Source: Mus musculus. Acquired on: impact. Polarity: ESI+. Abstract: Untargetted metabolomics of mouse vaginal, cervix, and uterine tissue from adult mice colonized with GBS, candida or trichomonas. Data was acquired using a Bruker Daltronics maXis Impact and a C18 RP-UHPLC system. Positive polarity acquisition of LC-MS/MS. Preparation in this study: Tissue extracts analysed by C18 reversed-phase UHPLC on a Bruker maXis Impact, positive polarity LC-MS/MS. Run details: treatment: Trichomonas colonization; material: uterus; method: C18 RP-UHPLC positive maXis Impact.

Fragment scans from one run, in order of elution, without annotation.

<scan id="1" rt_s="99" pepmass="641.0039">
<Mz>455.9875 540.0092 562.0131 582.0234 602.0250 603.0282 617.9692 622.0284 637.9850</Mz>
<relInt>6 7 6 6 100 11 6 7 7</relInt>
</scan>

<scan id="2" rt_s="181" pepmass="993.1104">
<Mz>84.0822 129.1028 130.1067 226.1199 240.1364 244.1302 313.1895 355.1626 373.1711 415.1685 585.2518 831.4025 990.5168 993.1205</Mz>
<relInt>9 100 9 25 8 27 7 13 12 7 7 8 8 19</relInt>
</scan>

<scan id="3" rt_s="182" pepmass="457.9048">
<Mz>110.0730 120.0809 129.1046 155.0761 216.1232 370.2122 455.2643 456.2638</Mz>
<relInt>4 5 3 2 3 2 100 30</relInt>
</scan>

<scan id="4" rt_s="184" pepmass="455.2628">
<Mz>86.0971 129.1035 155.0687 455.2646</Mz>
<relInt>2 3 3 100</relInt>
</scan>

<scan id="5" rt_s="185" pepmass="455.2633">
<Mz>86.0971 129.1044 455.2645</Mz>
<relInt>3 4 100</relInt>
</scan>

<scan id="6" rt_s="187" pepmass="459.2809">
<Mz>86.0968 89.0615 120.0804 129.1029 133.0867 456.2585 457.2704</Mz>
<relInt>38 92 61 39 32 100 35</relInt>
</scan>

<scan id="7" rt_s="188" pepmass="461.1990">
<Mz>86.0987 110.0711 120.0827 129.1035 139.1112 162.0242 179.0495 459.1841 461.1997</Mz>
<relInt>3 5 4 8 2 3 2 49 100</relInt>
</scan>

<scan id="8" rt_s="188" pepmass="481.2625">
<Mz>84.0819 86.0976 110.0720 129.1031 136.0765 187.0729 479.2625 481.2622</Mz>
<relInt>7 9 6 10 9 5 9 100</relInt>
</scan>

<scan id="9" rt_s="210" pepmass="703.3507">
<Mz>120.0808 129.1013 136.0772 157.1000 205.1035 233.0965 457.2349 622.0259 626.3259 644.0104 701.3932</Mz>
<relInt>5 4 4 6 7 5 5 3 4 20 100</relInt>
</scan>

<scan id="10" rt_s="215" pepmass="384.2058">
<Mz>133.0863 331.2151 381.6987 384.2069</Mz>
<relInt>12 9 18 100</relInt>
</scan>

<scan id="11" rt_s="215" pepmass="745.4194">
<Mz>86.0986 102.0543 129.1033 143.1183 183.1479 745.4191</Mz>
<relInt>2 2 4 1 2 100</relInt>
</scan>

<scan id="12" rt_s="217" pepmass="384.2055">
<Mz>156.1378 157.1424 178.1204 183.1511 184.1516 205.1327 313.2068 384.2097</Mz>
<relInt>8 5 22 32 4 100 5 11</relInt>
</scan>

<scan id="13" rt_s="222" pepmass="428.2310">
<Mz>89.0599 133.0856 144.0799 177.1156 202.1121 207.0541 251.0790 262.1287 365.1548 403.7155 425.2220 425.7261 426.2233 428.2299</Mz>
<relInt>9 10 10 6 6 8 7 8 5 9 29 23 7 100</relInt>
</scan>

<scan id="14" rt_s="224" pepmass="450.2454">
<Mz>89.0611 133.0851 155.0706 262.1286 277.0966 359.2497 447.2354 447.7388 450.2450</Mz>
<relInt>4 10 4 4 4 6 22 12 100</relInt>
</scan>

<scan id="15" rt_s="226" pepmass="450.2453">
<Mz>89.0613 110.0723 129.1027 133.0865 144.0760 155.0694 174.0700 207.0558 251.0868 447.1856 447.2357 447.7408 448.2388 450.2450</Mz>
<relInt>5 5 5 5 4 5 5 6 5 5 22 18 5 100</relInt>
</scan>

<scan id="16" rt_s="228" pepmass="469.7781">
<Mz>86.0969 89.0612 131.0720 133.0854 144.0784 166.0926 177.1147 240.1175 277.0970</Mz>
<relInt>39 100 35 44 54 36 74 64 32</relInt>
</scan>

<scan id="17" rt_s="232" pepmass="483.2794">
<Mz>89.0593 108.0458 156.0115 156.0765 173.0807 311.0783 330.0586 349.0303 367.0355 370.0260 385.0488 386.0519 387.0286 403.0604</Mz>
<relInt>5 6 6 9 5 17 4 10 16 5 100 11 6 5</relInt>
</scan>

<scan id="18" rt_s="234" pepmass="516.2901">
<Mz>89.0621 111.0459 133.0853 513.2797 516.2887</Mz>
<relInt>9 6 7 8 100</relInt>
</scan>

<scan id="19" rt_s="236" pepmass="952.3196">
<Mz>86.0989 104.0555 129.1059 149.0770 187.1485 215.1442 243.1351 260.1112 373.1967 401.1771 520.2668 725.9443 789.9913 854.5200</Mz>
<relInt>41 41 65 25 53 35 22 100 51 23 25 35 26 22</relInt>
</scan>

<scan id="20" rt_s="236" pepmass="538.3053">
<Mz>86.0977 89.0632 102.0573 120.0838 129.1045 535.2761 536.2459 538.3058</Mz>
<relInt>4 5 5 4 6 11 5 100</relInt>
</scan>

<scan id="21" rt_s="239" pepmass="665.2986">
<Mz>70.0642 84.0819 86.0984 110.0718 120.0804 129.1023 155.0830 159.0787 226.1240 245.0970 475.2066 622.0261 665.3002</Mz>
<relInt>2 2 3 3 3 6 2 2 2 2 4 11 100</relInt>
</scan>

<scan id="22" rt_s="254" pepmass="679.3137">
<Mz>84.0837 102.0525 110.0685 120.0827 129.1028 130.0862 136.0744 475.2127 677.3046 679.3137</Mz>
<relInt>4 2 4 7 7 3 3 3 4 100</relInt>
</scan>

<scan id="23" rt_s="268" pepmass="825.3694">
<Mz>86.0985 120.0802 129.1038 155.0773 213.0874 622.0297 823.3423 823.5046 825.3737</Mz>
<relInt>4 5 8 5 3 3 4 3 100</relInt>
</scan>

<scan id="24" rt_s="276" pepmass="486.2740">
<Mz>134.0571 135.0654 155.0695 484.2572 486.2744</Mz>
<relInt>6 6 7 26 100</relInt>
</scan>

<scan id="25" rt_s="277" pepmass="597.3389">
<Mz>104.1083 184.0733 594.3392 595.3303 597.3405</Mz>
<relInt>5 11 5 22 100</relInt>
</scan>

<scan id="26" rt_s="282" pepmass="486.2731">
<Mz>121.0510 135.0675 171.1159 231.1087 232.1196 484.2075 484.2577 486.2743</Mz>
<relInt>4 5 3 4 4 4 24 100</relInt>
</scan>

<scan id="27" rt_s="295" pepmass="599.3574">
<Mz>184.0756 250.1775 373.1939 375.2067 597.3455 599.3571</Mz>
<relInt>5 4 11 8 8 100</relInt>
</scan>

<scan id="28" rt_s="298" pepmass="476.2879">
<Mz>250.1785 251.1832 474.2816 476.2880</Mz>
<relInt>38 4 5 100</relInt>
</scan>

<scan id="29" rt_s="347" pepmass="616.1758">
<Mz>393.9745 415.9700 437.1977 455.9819 475.9999 477.9832 540.0078 555.1675 557.1646 558.0215 558.1620 559.1653 614.1804 616.1782</Mz>
<relInt>3 2 2 2 2 3 6 2 29 2 10 2 7 100</relInt>
</scan>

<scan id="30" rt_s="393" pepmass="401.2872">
<Mz>119.0856 154.9410 184.0713 190.9615 337.2074 341.1792 359.1875 365.2057 377.1995 401.2882</Mz>
<relInt>2 2 2 2 2 3 13 3 6 100</relInt>
</scan>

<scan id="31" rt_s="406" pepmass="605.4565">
<Mz>93.0706 105.0715 107.0874 117.0709 119.0860 121.1038 131.0866 149.0978 183.1195 205.1232 283.2633 303.2319 367.2618 605.4586</Mz>
<relInt>24 16 15 24 15 16 25 17 17 15 28 19 19 100</relInt>
</scan>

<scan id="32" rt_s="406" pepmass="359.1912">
<Mz>97.9679 115.9791 148.0052 164.0802 165.0053 201.0457 207.0307 247.0654 254.0813 265.0778 341.1804 342.1884 343.1862 359.1890</Mz>
<relInt>9 6 6 5 13 8 5 9 9 9 92 9 7 100</relInt>
</scan>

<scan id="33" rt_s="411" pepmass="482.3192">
<Mz>283.2644 284.2671 285.2740 339.2922 341.3064 342.3096 402.3596 482.3154</Mz>
<relInt>100 20 3 3 25 6 2 4</relInt>
</scan>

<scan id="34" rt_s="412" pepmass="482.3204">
<Mz>95.0866 164.1297 244.0833 283.2647 284.2673 285.2773 308.2973 310.3146 339.2919 341.3059 342.3103 402.3606 482.3146</Mz>
<relInt>3 3 2 100 22 4 3 3 6 41 11 2 4</relInt>
</scan>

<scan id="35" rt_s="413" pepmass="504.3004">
<Mz>102.0919 120.9678 124.9988 146.9758 184.0743 222.0427 283.2646 284.2686 341.3020 342.3144 380.3124 461.2614 504.2990</Mz>
<relInt>10 4 3 4 8 3 100 32 9 4 6 9 24</relInt>
</scan>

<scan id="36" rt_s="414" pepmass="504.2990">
<Mz>102.0920 120.9683 142.0870 184.0742 222.0398 283.2642 284.2677 285.2737 341.3060 342.3123 380.3143 459.2537 461.2624 504.2979</Mz>
<relInt>12 4 4 3 3 100 30 3 11 3 8 3 4 30</relInt>
</scan>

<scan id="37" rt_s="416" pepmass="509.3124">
<Mz>104.1072 134.0572 184.0741 339.2882 507.3012 509.3148</Mz>
<relInt>3 3 4 5 23 100</relInt>
</scan>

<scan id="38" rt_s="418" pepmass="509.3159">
<Mz>155.0118 448.2468 507.2982 509.3145</Mz>
<relInt>2 2 13 100</relInt>
</scan>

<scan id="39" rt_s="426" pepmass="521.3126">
<Mz>86.0971 104.1079 125.0003 184.0743 185.0781 258.1107 341.3064 506.3603 521.3134</Mz>
<relInt>5 26 5 100 4 3 5 4 2</relInt>
</scan>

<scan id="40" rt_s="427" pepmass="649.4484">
<Mz>184.0739 646.4053 647.4109 649.4501</Mz>
<relInt>41 3 3 100</relInt>
</scan>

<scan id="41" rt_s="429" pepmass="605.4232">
<Mz>184.0745 185.0837 341.3068 342.3130 605.4243</Mz>
<relInt>23 1 3 7 100</relInt>
</scan>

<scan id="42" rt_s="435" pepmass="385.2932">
<Mz>131.0858 180.9563 283.2636 284.2603 337.2093 385.2946</Mz>
<relInt>3 4 9 3 4 100</relInt>
</scan>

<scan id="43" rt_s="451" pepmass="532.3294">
<Mz>102.0932 146.9753 311.2965 312.2988 313.3022 408.3446 532.3301</Mz>
<relInt>8 2 100 23 2 6 32</relInt>
</scan>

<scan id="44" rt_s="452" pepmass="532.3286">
<Mz>102.0926 311.2961 312.2991 408.3460 409.3535 532.3291</Mz>
<relInt>11 100 27 6 4 41</relInt>
</scan>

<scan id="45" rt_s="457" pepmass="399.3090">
<Mz>175.0159 184.0767 231.0800 311.2978 331.2122 337.2058 399.3096</Mz>
<relInt>4 2 2 7 2 2 100</relInt>
</scan>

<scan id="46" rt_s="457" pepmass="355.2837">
<Mz>184.0747 264.2679 265.2794 303.1831 355.2831</Mz>
<relInt>18 8 5 7 100</relInt>
</scan>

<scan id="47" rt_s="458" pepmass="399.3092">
<Mz>86.0977 131.0882 175.0184 184.0757 311.2928 331.2159 337.2065 399.3091</Mz>
<relInt>2 1 2 2 4 1 3 100</relInt>
</scan>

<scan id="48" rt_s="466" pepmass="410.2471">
<Mz>86.0975 125.0007 163.0166 184.0754 264.2698 311.2966 312.2990 319.1962 337.2068 371.2658 410.2479</Mz>
<relInt>5 5 9 14 6 100 21 6 9 6 33</relInt>
</scan>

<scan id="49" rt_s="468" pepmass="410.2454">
<Mz>163.0186 184.0734 311.2256 311.2968 312.2983 329.2055 337.2071 362.2589 371.2689 410.2482</Mz>
<relInt>3 5 3 100 24 5 8 3 5 17</relInt>
</scan>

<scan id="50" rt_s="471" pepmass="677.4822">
<Mz>184.0748 311.2942 349.2108 491.3714 675.4331 677.4824</Mz>
<relInt>21 2 2 2 2 100</relInt>
</scan>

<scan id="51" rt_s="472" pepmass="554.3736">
<Mz>299.1989 411.3492 554.3752</Mz>
<relInt>6 2 100</relInt>
</scan>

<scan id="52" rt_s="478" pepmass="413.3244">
<Mz>311.2946 312.2986 337.2080 413.3248</Mz>
<relInt>18 5 2 100</relInt>
</scan>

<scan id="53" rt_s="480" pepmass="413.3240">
<Mz>145.1032 311.2942 312.3038 413.3250</Mz>
<relInt>1 14 2 100</relInt>
</scan>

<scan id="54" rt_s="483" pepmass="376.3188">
<Mz>333.1517 334.1695 335.1650 376.3207</Mz>
<relInt>5 12 15 100</relInt>
</scan>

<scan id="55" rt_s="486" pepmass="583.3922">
<Mz>184.0730 505.3301 519.2660 583.3940</Mz>
<relInt>2 2 2 100</relInt>
</scan>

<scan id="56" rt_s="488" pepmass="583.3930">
<Mz>184.0743 184.8943 389.2558 583.3946</Mz>
<relInt>2 2 2 100</relInt>
</scan>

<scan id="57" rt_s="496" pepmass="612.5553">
<Mz>227.1990 255.2014 255.2324 256.2357 283.2104 283.2623 284.2685 285.2660 311.2916 612.5548</Mz>
<relInt>4 8 96 15 3 100 18 3 3 45</relInt>
</scan>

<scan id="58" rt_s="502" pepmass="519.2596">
<Mz>516.3959 517.4016 519.2607</Mz>
<relInt>12 3 100</relInt>
</scan>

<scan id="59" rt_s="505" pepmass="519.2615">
<Mz>184.0751 371.2679 516.3956 517.3932 519.2609</Mz>
<relInt>10 5 36 11 100</relInt>
</scan>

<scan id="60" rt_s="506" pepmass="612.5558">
<Mz>227.2015 255.2325 256.2351 283.2636 284.2668 311.2961 312.2966 327.2264 328.2290 612.5547</Mz>
<relInt>6 96 13 100 21 7 3 36 9 38</relInt>
</scan>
